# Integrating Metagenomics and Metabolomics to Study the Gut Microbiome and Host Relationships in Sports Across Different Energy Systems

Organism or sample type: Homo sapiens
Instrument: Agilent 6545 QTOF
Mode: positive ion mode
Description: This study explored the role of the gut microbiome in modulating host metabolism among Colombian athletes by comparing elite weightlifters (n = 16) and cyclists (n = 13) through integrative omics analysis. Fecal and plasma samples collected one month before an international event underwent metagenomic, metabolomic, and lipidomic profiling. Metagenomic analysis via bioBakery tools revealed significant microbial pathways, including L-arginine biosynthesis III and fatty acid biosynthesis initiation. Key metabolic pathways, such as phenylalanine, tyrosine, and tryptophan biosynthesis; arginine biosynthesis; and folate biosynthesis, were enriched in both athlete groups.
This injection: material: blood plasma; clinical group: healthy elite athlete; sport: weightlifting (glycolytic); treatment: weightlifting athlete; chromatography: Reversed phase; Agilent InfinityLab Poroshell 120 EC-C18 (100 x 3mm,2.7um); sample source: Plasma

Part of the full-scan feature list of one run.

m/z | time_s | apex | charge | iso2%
505.350 | 787 | 1.8e3 | - | -
464.314 | 787 | 1.7e3 | - | -
123.117 | 787 | 1.6e3 | - | -
117.935 | 787 | 1.3e3 | - | -
896.454 | 787 | 1.3e3 | - | -
121.040 | 787 | 1.2e3 | - | -
886.501 | 787 | 1.2e3 | - | -
338.377 | 787 | 1.1e3 | - | -
820.585 | 787 | 1.1e3 | - | -
619.492 | 788 | 7.1e3 | - | -
279.232 | 788 | 6.3e3 | 1 | -
513.356 | 788 | 3.5e3 | - | -
291.232 | 788 | 2.4e3 | - | -
538.244 | 788 | 2.2e3 | - | -
882.493 | 788 | 2.1e3 | 1 | -
263.238 | 788 | 1.8e3 | - | -
745.555 | 788 | 1.4e3 | - | -
920.453 | 788 | 1.3e3 | - | -
299.257 | 788 | 1.2e3 | - | -
360.291 | 789 | 5.3e3 | - | -
485.349 | 789 | 4.3e3 | 1 | -
905.483 | 789 | 2.3e3 | 1 | -
221.190 | 789 | 2.0e3 | - | -
165.091 | 789 | 1.8e3 | - | -
421.331 | 789 | 1.5e3 | - | -
222.112 | 789 | 1.2e3 | - | -
461.325 | 789 | 1.2e3 | - | -
770.567 | 790 | 2.0e3 | - | -
315.179 | 790 | 1.5e3 | - | -
725.559 | 790 | 1.1e3 | - | -
556.444 | 791 | 6.6e3 | 1 | -
441.322 | 791 | 3.5e3 | - | -
397.296 | 791 | 3.0e3 | - | -
414.322 | 791 | 2.5e3 | - | -
331.263 | 791 | 2.2e3 | - | -
805.607 | 791 | 1.7e3 | - | -
177.112 | 791 | 1.6e3 | - | -
458.386 | 791 | 1.5e3 | - | -
487.280 | 792 | 6.3e3 | 1 | -
606.287 | 792 | 3.2e3 | - | -
566.456 | 792 | 1.4e3 | - | -
614.338 | 792 | 1.3e3 | - | -
864.486 | 792 | 1.2e3 | - | -
626.297 | 793 | 8.5e3 | 1 | 45
814.014 | 793 | 7.7e3 | 2 | -
623.292 | 793 | 7.1e3 | 1 | -
1085.692 | 793 | 6.5e3 | 1 | -
869.374 | 793 | 6.2e3 | 1 | -
125.000 | 793 | 5.9e3 | - | -
580.291 | 793 | 5.9e3 | 1 | 43
550.830 | 793 | 5.0e3 | 2 | -
812.512 | 793 | 4.8e3 | 2 | -
808.031 | 793 | 4.6e3 | - | -
314.030 | 793 | 4.3e3 | - | -
535.357 | 793 | 4.2e3 | 2 | -
619.295 | 793 | 4.0e3 | 1 | -
797.039 | 793 | 3.9e3 | 2 | -
258.110 | 793 | 3.6e3 | - | -
641.451 | 793 | 3.5e3 | - | -
566.340 | 793 | 3.4e3 | 1 | 55
607.291 | 793 | 3.0e3 | 1 | -
608.325 | 793 | 2.7e3 | - | -
592.347 | 793 | 2.4e3 | 1 | -
680.427 | 793 | 1.9e3 | - | -
548.406 | 793 | 1.8e3 | - | -
561.816 | 793 | 1.5e3 | - | -
680.217 | 793 | 1.3e3 | - | -
812.562 | 793 | 1.2e3 | - | -
543.344 | 794 | 3.7e3 | 2 | -
1091.700 | 794 | 3.6e3 | 1 | -
550.386 | 794 | 2.9e3 | 1 | -
843.492 | 794 | 2.2e3 | - | -
927.135 | 794 | 1.8e3 | 2 | -
811.368 | 794 | 1.8e3 | - | -
616.268 | 794 | 1.6e3 | - | -
797.587 | 794 | 1.4e3 | - | -
833.350 | 794 | 1.4e3 | - | -
841.496 | 794 | 1.2e3 | - | -
600.469 | 795 | 4.8e3 | 1 | -
104.127 | 795 | 3.6e3 | - | -
891.355 | 795 | 1.9e3 | 1 | -
746.569 | 795 | 1.9e3 | 1 | -
681.429 | 795 | 1.8e3 | 2 | -
726.221 | 795 | 1.3e3 | - | -
662.253 | 796 | 2.5e3 | - | -
691.277 | 796 | 1.7e3 | - | -
618.265 | 796 | 1.7e3 | - | -
706.595 | 796 | 1.4e3 | - | -
787.660 | 797 | 3.8e3 | 1 | -
644.495 | 797 | 3.4e3 | 1 | -
822.538 | 797 | 2.7e3 | - | -
222.113 | 799 | 1.5e3 | - | -
122.054 | 799 | 1.5e3 | - | -
768.554 | 800 | 2.7e3 | - | -
281.051 | 801 | 2.8e3 | - | -
461.324 | 801 | 1.5e3 | - | -
679.509 | 801 | 1.4e3 | - | -
101.060 | 801 | 1.3e3 | - | -
486.378 | 802 | 2.9e3 | - | -
864.492 | 802 | 1.4e3 | 1 | -
